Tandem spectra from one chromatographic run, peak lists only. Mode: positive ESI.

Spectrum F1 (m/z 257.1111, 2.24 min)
      Mass norm. int.
   84.0436        103
   84.9604        103
   85.0271        109
   98.9865        106
   99.9850        139
  104.1088        136
  117.0910         42
  123.1186        100
  139.0788         91
  139.1113        100
  144.9697         69
  147.0341         60
  158.9161         88
  158.9873         69
  162.1214         63
  169.0095        103
  179.0493        115
  189.0445        112
  198.1109        139
  211.0119        109
  211.0543        106
  227.1010        100
  233.0320        139
  239.1578        109
  240.0683        106
  257.1104       1000

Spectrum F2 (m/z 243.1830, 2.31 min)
      Mass norm. int.
   76.9965         52
   81.0685         71
   85.0288        184
   85.0666         61
   93.0733         89
   98.9700         54
  102.0908        127
  106.9453         36
  123.0397         36
  123.0795         44
  123.1178        131
  128.0391         47
  145.0489         28
  152.9872         58
  156.1393         66
  159.9715        104
  160.0305         38
  161.9664         39
  162.0814         42
  172.9755         76
  178.9758         38
  179.0022         64
  182.9780         35
  192.8822         74
  193.1398        554
  199.9946         36
  202.1093        191
  203.0700         50
  204.0008         60
  210.9759         39
  237.0128         74
  243.1857       1000

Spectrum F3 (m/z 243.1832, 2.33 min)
      Mass norm. int.
   82.0627         98
   83.0473        109
   85.0271        997
   86.0992        131
  102.0925        167
  114.0926        127
  118.9399        182
  123.1184        127
  128.9519        146
  138.9997        138
  141.9601         87
  144.9565         98
  147.0520         98
  157.0173        109
  170.0633        131
  171.0062        138
  174.0107        102
  184.9933        185
  185.0822        120
  185.9814        175
  186.9882        116
  187.0976        138
  187.1322        135
  193.1401        502
  194.0715         95
  194.1358        116
  197.1328        167
  199.0837        142
  202.1036        116
  203.0479        171
  214.9891        167
  219.0261        331
  225.1104        124
  226.1258        146
  239.0196        102
  243.1837       1000

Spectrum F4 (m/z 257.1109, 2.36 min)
      Mass norm. int.
   76.0401        121
   84.0817         85
  103.0745        111
  111.0799        115
  112.0499        351
  112.1448         56
  113.9647         56
  123.0828        102
  144.0778         82
  158.0010        111
  162.0521         52
  167.0569        118
  171.0143        184
  171.0348        105
  171.1140         85
  197.0621        115
  197.1263        338
  209.0746        105
  211.1300        134
  221.1126         79
  241.9071         79
  244.9507         82
  257.1146       1000

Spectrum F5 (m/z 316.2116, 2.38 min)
      Mass norm. int.
   86.0991        103
   91.0534        163
   96.0900        107
  102.0892        448
  103.0936        151
  107.0526        141
  112.0573        110
  115.0382        204
  123.1196        135
  124.1257        191
  127.0747        110
  131.0723        103
  138.0905        125
  157.0872        103
  166.0970        103
  166.1300        103
  172.0043        103
  208.0359        147
  211.0890        166
  212.1049        129
  216.1214        376
  225.0115        141
  236.1111        103
  242.1377        113
  243.0450        110
  246.1434        132
  247.0500        113
  250.1373        116
  257.1099        138
  258.1055        122
  258.1248        110
  262.1475        116
  267.0436        103
  272.8299        129
  293.0481        116
  316.2104       1000

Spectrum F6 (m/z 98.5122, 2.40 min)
      Mass norm. int.
   86.0088        385
   87.0049       1000
   96.0085        835

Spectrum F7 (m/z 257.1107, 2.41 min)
      Mass norm. int.
  102.9800         52
  112.0513        198
  112.1136         45
  125.0269         42
  125.0673         35
  126.0931         72
  128.0699         32
  137.0577         24
  152.9760         56
  156.0079         15
  160.0823         65
  165.0494         55
  167.1558         48
  181.0916         41
  184.9906         31
  185.0835         58
  187.0015         51
  188.9800         38
  195.1160         35
  197.1312         77
  203.0224         58
  208.0653         32
  209.9484         45
  215.0258         37
  221.1166         42
  227.0942         44
  227.8389         34
  237.9674         37
  238.1442         35
  239.0567         45
  257.1105       1000

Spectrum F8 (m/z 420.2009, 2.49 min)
      Mass norm. int.
   87.0996         45
  119.0856         38
  132.9608         33
  133.0626         62
  137.0923         53
  145.0189         45
  145.0622         39
  150.1288         43
  160.0815         37
  178.0905         40
  181.0331         49
  187.1448         40
  193.0703         35
  199.1099        206
  201.1257        184
  202.1337         78
  206.1129         39
  211.1671         47
  215.1435         51
  225.1476         39
  227.0002         37
  228.1531         43
  232.9871         58
  241.1031         38
  244.1703        327
  245.1757        209
  258.0886         39
  266.0322         40
  270.1448         34
  274.1192         35
  283.1039         37
  342.9751         35
  367.0559         47
  379.0493         39
  409.8242         45
  420.2034       1000

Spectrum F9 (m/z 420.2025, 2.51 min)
      Mass norm. int.
  128.0612        142
  133.0620        213
  133.1045         90
  137.0985         74
  143.0833        106
  145.0655        119
  147.9830        106
  157.8786        100
  159.0812         94
  177.0381         81
  184.0108        139
  199.0230        113
  201.1247         90
  208.9600         94
  214.1441        132
  223.0911         97
  225.1096        145
  234.0345        113
  240.0537        110
  244.1642        361
  245.1695         74
  251.0838        168
  256.0583         81
  271.1149        165
  276.1554         68
  279.0484         71
  281.0135        142
  282.9277         87
  340.0897         68
  345.0539        119
  352.9830        132
  380.8892         97
  383.0702        110
  394.1026         94
  418.1670        132
  420.2024       1000

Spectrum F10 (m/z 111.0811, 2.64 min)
      Mass norm. int.
   87.0039        744
   88.0051        141
   90.9228        164
   92.8981         93
   96.0095       1000
   97.0034        160
   97.0326        190
   99.0149        123
   99.9481        100
  105.0084        145
  105.9285         71
  111.0824        599

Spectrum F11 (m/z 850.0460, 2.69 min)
      Mass norm. int.
  160.1306         45
  175.9908         45
  185.9493         69
  227.0899         44
  228.9054         58
  229.0143         42
  232.9873        119
  245.9365         64
  247.9330         44
  248.9135        119
  299.9301         49
  319.9314         97
  348.9758         45
  370.9073         48
  375.0712         58
  411.9359         87
  421.0105         44
  436.9655         44
  472.2176         46
  472.9691         45
  495.0223         50
  554.2188         56
  560.3537         45
  562.9845         49
  563.0464         60
  574.2625         45
  592.0041         68
  600.2833         70
  601.0869         44
  670.6224         49
  673.0859         45
  675.9781         76
  807.9997       1000
  808.9871        183
  831.3810         48
  850.0518        187

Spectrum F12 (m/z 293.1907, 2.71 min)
      Mass norm. int.
   84.0793         61
   95.0863        129
  102.0859         73
  111.0714        101
  111.0783        120
  113.0609        159
  120.0823        101
  123.1196        112
  142.9740         98
  145.0475         84
  146.0533        148
  163.1155         73
  166.1605        109
  170.9776         98
  174.1148        215
  178.0135         78
  179.1777         73
  190.0471        106
  192.1283         81
  193.1355        313
  202.1102        240
  203.1117         73
  205.0743        142
  214.1428         78
  228.1284         98
  229.0750         50
  232.1557         84
  232.9916         87
  234.0783         70
  234.1617        134
  250.1325         89
  251.0646         89
  258.0523        101
  260.0054         73
  279.0093         95
  293.1930       1000

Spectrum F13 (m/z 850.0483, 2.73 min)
      Mass norm. int.
  165.9422         69
  175.9753         67
  185.9496         77
  200.0659         84
  212.9150        136
  226.9255         88
  227.9241        151
  230.1159         86
  230.9261         69
  232.9865        197
  245.9377        165
  246.8961         71
  247.9359        113
  272.9284         75
  276.9763         77
  291.9452         86
  299.0663         86
  318.9254         82
  331.1593        113
  359.9568        103
  373.9886         84
  431.9493         84
  456.9196         94
  460.9575         71
  468.4787         71
  542.0461         92
  635.9644         69
  645.0488         92
  663.6364         75
  664.9545        117
  675.9874        303
  693.9953         94
  703.0416         71
  808.0010       1000
  809.0022        437
  850.0458        176

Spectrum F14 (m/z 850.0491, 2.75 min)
      Mass norm. int.
  199.0090         88
  203.0027         71
  207.0981         78
  209.0837         78
  209.9459         76
  225.9272         71
  232.9794        146
  233.9931        120
  245.9326         83
  265.1435         95
  267.0134         90
  296.1837        117
  302.0258        100
  315.1514         85
  328.9653         83
  343.1092         95
  360.9175         83
  366.1393         78
  394.8770         76
  419.9950         78
  455.0564         83
  472.9508         78
  478.0541        112
  496.0373         95
  592.0140        154
  616.0320        141
  623.0632         88
  624.9543         81
  636.1711         81
  675.9711         81
  768.9201        100
  807.5988         76
  808.0037       1000
  808.4720         73
  809.0294        202
  809.9964        117

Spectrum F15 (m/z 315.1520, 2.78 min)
      Mass norm. int.
   83.0841        173
   84.0844        227
   95.0865        173
   99.0401        147
  102.0891        302
  115.0781        156
  117.0906        182
  142.0493        231
  145.0484        271
  153.0614        156
  165.0125        147
  171.1003        147
  177.0597        191
  184.0432        151
  186.0834        156
  187.0244        151
  193.1369        391
  202.1028        151
  209.0243        169
  211.0762        151
  212.9349        164
  213.1554        160
  219.0655        169
  220.0726        262
  226.1043        156
  247.0215        169
  250.1813        147
  269.1363        164
  273.0334        191
  276.0125        173
  277.0031        147
  284.2019        173
  293.0511        160
  298.1654        169
  313.1372        489
  315.1531       1000

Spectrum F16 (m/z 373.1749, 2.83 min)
      Mass norm. int.
   84.0452        551
   84.0817        238
  101.0735        306
  110.0700        755
  120.0790        245
  129.0681        174
  130.0544       1000
  131.0686        245
  133.0875        136
  147.0734        502
  148.0856        193
  159.0949        223
  168.0779        215
  170.0625        302
  175.0858        162
  195.0942        140
  199.0189        125
  208.0746        166
  209.0800        151
  212.1166        125
  220.0816        132
  235.7759        140
  241.0863        241
  250.0372        143
  257.1437        193
  258.1113        158
  258.1442        219
  261.9962        147
  281.0059        147
  285.1271        151
  286.1396        177
  290.1345        132
  324.1482        524
  341.6696        170
  347.1455        132
  356.1461        147

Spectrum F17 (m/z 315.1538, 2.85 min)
      Mass norm. int.
   85.0271         58
   97.0698         52
  105.0713         51
  110.0684         60
  113.9627        123
  120.9745         76
  123.0266         49
  123.1157         58
  126.0280         76
  130.0613         72
  138.1234         58
  140.1441         54
  148.0827         54
  156.0705         38
  158.9943         65
  173.1249         69
  175.0219         45
  193.1362         60
  195.1018         63
  209.1427         63
  211.0618         63
  214.0258         63
  226.1835         45
  243.0530         56
  246.1295        121
  247.0501         52
  249.0297         87
  258.0431         40
  266.0359         47
  272.9749         51
  275.0802         60
  286.8988         72
  290.1825         51
  296.9868         52
  298.1940         60
  315.1537       1000

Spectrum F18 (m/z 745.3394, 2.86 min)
      Mass norm. int.
  110.0722        158
  161.0169        173
  181.0831        138
  187.0902        123
  198.1130        123
  204.0434        150
  240.1072        123
  257.1411        431
  258.1423        204
  258.7999        127
  259.1401        185
  270.9614        150
  285.1010        142
  285.1399        269
  287.0986        127
  309.1169        135
  324.1476        346
  333.1453        142
  361.0875        150
  427.1540        223
  428.1432        150
  461.2089        165
  464.9958        135
  484.0813        146
  488.2408        127
  509.7083        242
  536.7343        146
  537.0214        146
  558.3232        131
  581.2350        154
  635.0956        204
  639.0966        173
  664.1880        161
  670.0190        146
  735.8069        165
  745.3418       1000

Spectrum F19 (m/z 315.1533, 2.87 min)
      Mass norm. int.
  102.0896         56
  110.0735         43
  110.9092         63
  123.1165         43
  139.0060         62
  154.9254         83
  158.9264         72
  161.0562         67
  171.1208         65
  172.1375         53
  176.0561         51
  176.0782         82
  180.1115         63
  184.0980         51
  199.0954         53
  203.1142         60
  214.0767         67
  220.9998         49
  235.0558         60
  235.1177         76
  237.1324         47
  238.9442         69
  245.0369         56
  247.1307         58
  251.1704         72
  257.0670         51
  257.1320         60
  261.0567         58
  273.0593         43
  277.0544         51
  287.1253         43
  287.2375         74
  298.2002         58
  312.6650         47
  313.1678         62
  315.1538       1000

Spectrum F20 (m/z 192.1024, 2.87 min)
      Mass norm. int.
   80.9955         85
  100.9139         88
  107.0531         68
  109.0603         63
  118.0646         63
  120.0503         75
  120.0821         56
  123.9679         56
  128.0516        217
  130.1074         58
  130.9992         73
  132.0494         83
  133.0612         95
  134.0596         68
  135.0447        100
  136.9467         88
  139.9860         97
  144.9379         71
  146.0575        416
  148.0454         66
  149.9417         63
  150.0132         75
  155.0822         71
  164.0789         66
  167.9606         73
  174.0547         73
  174.9941         95
  175.0988        129
  176.0616         61
  192.1003       1000

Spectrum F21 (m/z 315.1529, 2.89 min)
      Mass norm. int.
   86.0988         98
   91.0535        157
  121.0631        112
  133.1050        136
  145.0461        146
  149.0585        101
  158.9940        108
  159.0159         84
  159.0342        122
  163.0524        139
  166.1226        160
  174.0609         84
  182.0214         94
  190.1241        112
  194.1606        125
  199.0703         94
  199.1730        226
  202.0148         91
  206.1234        153
  215.1500        115
  223.0300        143
  223.0642        286
  224.0835        112
  227.1216        105
  237.0513        143
  251.0926        153
  255.1236        122
  257.0961        108
  272.1026        136
  276.8686        118
  286.0628        143
  297.0368        112
  311.1137        108
  313.1228        115
  313.1713        105
  315.1573       1000

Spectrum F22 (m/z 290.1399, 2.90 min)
      Mass norm. int.
   81.0656         65
   85.0650         39
   95.0479         39
   99.0781         42
  101.0547         45
  103.0584         36
  105.0340        147
  111.0771         35
  123.1192         47
  124.1123         78
  130.0863         47
  137.0583         39
  147.0993         95
  150.0872         86
  158.0816         42
  167.1078         49
  168.1014       1000
  169.0815         44
  169.1044         71
  185.1212         38
  186.9998         52
  188.0734         42
  190.9826         53
  193.9898         43
  196.9909         42
  201.1247         59
  202.0494         38
  202.1069         81
  208.1105         43
  219.0565         37
  227.1272         58
  231.1355         41
  244.1288         38
  263.0293         46
  288.1260         35
  290.1371        669

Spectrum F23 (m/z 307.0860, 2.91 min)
      Mass norm. int.
   80.0123        105
   80.9482        102
   81.0479        105
   83.0602        115
   93.0677         83
  117.0572         96
  123.0802        198
  123.1141        115
  124.0884        589
  143.0769         96
  143.1042        162
  184.0077        522
  186.0324        194
  192.1005        108
  195.8994        124
  208.1044        105
  211.0868        134
  212.0883        131
  212.1177         92
  214.0733        105
  223.8191        159
  225.0967         96
  229.0791         86
  231.0377        108
  237.0553         96
  239.9954        115
  241.1036        194
  246.1132        118
  260.8831        102
  261.0176        102
  261.1281         99
  263.0944        115
  268.0631         89
  269.0349        124
  294.1636         92
  307.0891       1000

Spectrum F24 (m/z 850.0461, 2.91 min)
      Mass norm. int.
   80.9487        100
  155.9808        106
  167.9401        126
  175.0235        106
  203.0495        189
  226.9064         89
  227.9298        114
  235.0667        106
  249.9107        106
  317.0232        109
  317.9485         94
  319.9406        160
  327.0789         89
  338.9415        131
  366.0349        114
  381.1566         89
  387.1148         97
  412.1270        109
  429.9935         94
  462.0186        111
  475.8773        131
  526.0747         91
  570.9077        109
  598.8027         97
  614.5524         94
  633.0331         97
  655.0078        137
  660.0430         91
  665.0924        100
  670.6180        106
  694.0100         97
  730.6487        100
  733.8595         94
  807.9958       1000
  808.9908        123
  822.5573        103

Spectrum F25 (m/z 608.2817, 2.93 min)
      Mass norm. int.
  120.0808        292
  130.0517        592
  159.0954        318
  175.0837        614
  183.0585        163
  187.0884        481
  195.0961        210
  225.0997        163
  233.0828        210
  255.1196        283
  256.1184        180
  257.1237        485
  258.1065        455
  271.0608        185
  275.1375        614
  275.1757        167
  301.0641        262
  302.1018        155
  317.1554        172
  326.1908        185
  327.1380        180
  329.1208        245
  329.1591       1000
  330.1587        403
  330.1928        185
  334.1645        223
  345.1699        180
  388.0469        155
  388.8325        185
  416.9547        176
  423.0736        159
  462.2203        343
  479.8844        163
  575.0138        206
  580.4944        253
  605.8142        249

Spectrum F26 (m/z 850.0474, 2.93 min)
      Mass norm. int.
  182.9606        180
  184.1733        270
  188.0741        203
  228.9164        153
  232.9195        230
  236.2806        158
  240.0840        198
  242.1075        167
  243.9455        198
  249.8952        167
  279.0869        216
  295.1125        162
  299.9268        180
  301.0730        676
  302.0660        239
  324.9246        248
  353.1952        162
  372.9944        149
  390.9720        185
  431.0193        176
  465.4678        225
  499.6741        212
  543.9671        279
  563.9568        207
  580.9284        198
  619.9836        162
  655.9770        207
  658.9960        207
  663.2094        149
  693.1596        153
  701.6983        153
  726.8972        252
  808.0004       1000
  809.0106        577
  810.0423        423
  850.0350        401

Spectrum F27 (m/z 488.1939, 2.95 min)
      Mass norm. int.
  210.1100       1000
  211.1142        117
  301.0719        502
  301.1134         32
  302.0743         60
  303.0681         67
  319.0791         24
  336.0394         21
  410.1341         58
  413.1437         20
  468.1599         24

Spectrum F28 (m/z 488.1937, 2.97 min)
      Mass norm. int.
   82.0733         33
  127.0869         36
  143.1544         34
  157.1388         37
  163.0598         51
  181.0420         31
  198.0815         34
  209.9741         32
  210.1115       1000
  211.1126        253
  212.1199         40
  232.1232         47
  235.0923         32
  242.0514         48
  247.0907         41
  248.0531         31
  255.0552         31
  255.9147         37
  261.0608         31
  278.0902         31
  297.1413         32
  299.0653         35
  301.0724        545
  302.0804         92
  303.0706         31
  320.2006         41
  350.8376         37
  378.2210         36
  394.1213         38
  426.0492         33
  426.1698         32
  440.2702         32
  447.2109         36
  472.1894         36
  485.2145         32
  486.2115         61

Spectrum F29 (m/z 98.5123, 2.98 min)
      Mass norm. int.
   87.0041        428
   88.0238        189
   92.9442        207
   96.0096       1000

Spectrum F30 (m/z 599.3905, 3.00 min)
      Mass norm. int.
  102.0908        566
  115.0382         81
  123.1181        155
  184.1664        166
  185.9420        123
  190.0865         79
  199.0561        104
  210.1048         81
  216.1205        149
  219.1090         77
  229.0441         74
  244.0888         70
  277.0943         74
  286.1369        109
  298.2095         72
  308.8970        102
  309.1302        109
  330.1549         79
  365.9609         77
  372.0069         81
  377.1172         74
  385.2654        125
  386.0919         89
  411.0829        102
  417.1020         72
  423.1258         81
  458.1228         77
  464.8831         94
  483.9184         72
  490.1983         79
  538.3196         72
  581.7306         74
  583.1920         83
  583.2997         74
  593.7100        102
  599.3916       1000

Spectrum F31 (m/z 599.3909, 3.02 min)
      Mass norm. int.
  102.0922        230
  166.1643        117
  169.0863        159
  193.0595        163
  202.0988        237
  210.0976        138
  216.1103        117
  217.1248        113
  244.0861        258
  254.1429        117
  270.1145        180
  278.1047        120
  291.0758        131
  302.1970        113
  313.1339        205
  329.0258        138
  336.9467        145
  367.1705        141
  386.1476        152
  399.0895        145
  409.1158        145
  411.9525        138
  413.1983        300
  428.1988        124
  435.1778        131
  465.0009        134
  465.7042        148
  500.0244        117
  501.1476        131
  506.9510        113
  511.5389        124
  518.2770        177
  519.4980        120
  584.0681        113
  597.2178        141
  599.3898       1000

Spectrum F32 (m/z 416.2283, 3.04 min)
      Mass norm. int.
   85.1025         68
  102.0937        101
  122.0956         64
  123.1229         64
  129.1027         53
  132.1062         55
  133.0847        116
  145.0571         93
  159.0625         84
  163.0745         59
  173.0976         71
  177.0905         58
  177.1123         58
  178.0538         58
  193.1570         77
  195.1167         71
  202.0712         56
  202.1062         74
  210.0323         69
  216.1147        151
  217.0716         55
  228.1263         55
  231.0335         63
  239.1423         71
  246.0841        101
  257.0691         55
  285.6854         71
  297.0720         68
  318.0161         71
  324.1507         84
  330.1320         64
  363.1777         68
  368.1514         56
  381.0598         58
  402.0347         56
  416.2284       1000

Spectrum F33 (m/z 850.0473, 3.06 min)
      Mass norm. int.
  155.9801         80
  167.9387         95
  185.0573         78
  192.1171         83
  207.0277         87
  223.0448         85
  228.9238         83
  232.9246         97
  245.9393         85
  256.0890         83
  307.1123         87
  313.0537         99
  319.9384        147
  359.9464        156
  420.8470         99
  450.1742         87
  486.0247         85
  498.5059        113
  504.2424        113
  543.7719         92
  563.9584        106
  624.3358        121
  629.9553        109
  645.8190         97
  647.9796         80
  676.4652        137
  697.4988         85
  704.8828         95
  710.5767         80
  722.8198         87
  729.0957        113
  792.9716        109
  807.9990       1000
  808.9958        140
  816.7560         83
  845.3693         80

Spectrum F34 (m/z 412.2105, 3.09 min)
      Mass norm. int.
   86.0973        167
  104.1062        611
  112.0386         93
  123.1132         67
  124.9960         81
  158.1164        554
  160.0347         89
  173.9718         75
  184.0728        585
  188.0729         71
  202.0914        109
  203.8299         91
  205.0201         91
  211.1353         87
  213.0154        117
  219.1338        149
  243.0436         77
  248.0808         69
  254.0451         71
  258.1087         75
  258.1773         91
  272.0251         75
  275.0118         71
  289.9419         75
  303.0213        222
  323.2152         93
  331.1273         81
  338.9381         71
  338.9891         89
  368.0926         71
  370.7449         67
  394.0819         71
  394.2101         67
  395.1842         77
  406.2205         67
  412.2125       1000

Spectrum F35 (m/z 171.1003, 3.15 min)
      Mass norm. int.
   84.9609         95
   97.9918         55
  102.9695        106
  105.0053         87
  110.0688         68
  111.0802        101
  113.9656        120
  124.0443        202
  128.0211         57
  128.9899         52
  131.0713         68
  135.0810        104
  139.9427         79
  142.1047         55
  147.0505        109
  148.0157        120
  150.0131         87
  150.0334        139
  155.1091         90
  156.0613        106
  161.0478        142
  165.0103         79
  169.1797         98
  171.0979       1000

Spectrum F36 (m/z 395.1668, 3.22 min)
      Mass norm. int.
   97.1001        187
  103.0337         22
  115.1103         25
  131.0326         22
  141.0200         77
  142.0197         23
  158.1174       1000
  159.1210         57
  176.1220         44
  196.1081         23
  200.1252         28
  204.0056         23
  210.0506         21
  219.1323        220
  230.9206         24
  234.0197         23
  306.0297         21
  316.1421         39
  317.1453         23
  393.1182         39

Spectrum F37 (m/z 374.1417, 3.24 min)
      Mass norm. int.
   98.1038         33
  133.0992         49
  143.0934         42
  145.0469         34
  147.0943         36
  168.9760         52
  174.0043         49
  176.0726         48
  186.0199         34
  194.0859         33
  198.0663         44
  198.1101       1000
  199.1166        122
  201.0252         41
  213.1017         43
  214.1782         54
  245.0860         36
  250.1632         95
  268.1820         40
  269.8899         48
  283.0939         40
  283.1577         51
  284.0292         40
  295.0138         39
  296.2053         33
  297.1316         33
  309.1105         41
  330.8627         48
  332.1147         39
  344.9553         42
  349.1513         37
  371.7439         68
  372.1550         43
  372.1746         53
  372.2222         34
  374.1458        648

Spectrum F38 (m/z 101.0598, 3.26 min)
      Mass norm. int.
   79.0177        231
   82.0658        192
   84.0805         88
   88.0239        557
  101.0588       1000

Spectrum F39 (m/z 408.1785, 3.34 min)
      Mass norm. int.
  125.0335         44
  125.0957         46
  136.0492        150
  137.0506         57
  140.0527         43
  148.0516        122
  154.0612         44
  164.0473        159
  164.0805         92
  166.0594        165
  178.1020         54
  182.0547         89
  182.0912         48
  183.0553         62
  183.1248         48
  192.0789        313
  194.0630        127
  194.0924        289
  204.7916         43
  210.0900         62
  211.0869         49
  212.1055        123
  235.0991         48
  256.2332         48
  277.2043         47
  300.8911         53
  309.1304         44
  321.2127         54
  325.2236         60
  337.1819         49
  339.2379         47
  390.1704        135
  390.9782         51
  392.1701         58
  406.1612        849
  408.1732       1000

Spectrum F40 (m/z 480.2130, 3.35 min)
      Mass norm. int.
   85.0272        145
   87.0996        139
  110.0699        119
  130.0655        109
  149.0205        109
  152.0691        112
  153.0555        112
  175.1221        122
  180.0644        119
  194.0796        218
  203.0658        119
  212.1246        109
  213.1151        267
  221.0198        112
  227.0244        155
  235.0935        116
  246.1250        152
  251.1206        149
  282.1079        155
  284.1906        168
  285.1169        231
  286.1216        182
  296.0158        145
  297.1167        116
  306.2072        274
  317.8772        135
  327.9629        135
  342.7441        116
  343.1412        182
  354.1141        155
  357.1588        135
  375.1691        172
  392.2044        125
  399.1929        116
  444.2535        116
  480.2136       1000

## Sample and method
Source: Homo sapiens
Acquired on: maXis 4G
Preparation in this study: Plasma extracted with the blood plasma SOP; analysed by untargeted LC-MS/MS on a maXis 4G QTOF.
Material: blood plasma
Clinical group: healthy
Title: Nobel twin study blood plasma
Repository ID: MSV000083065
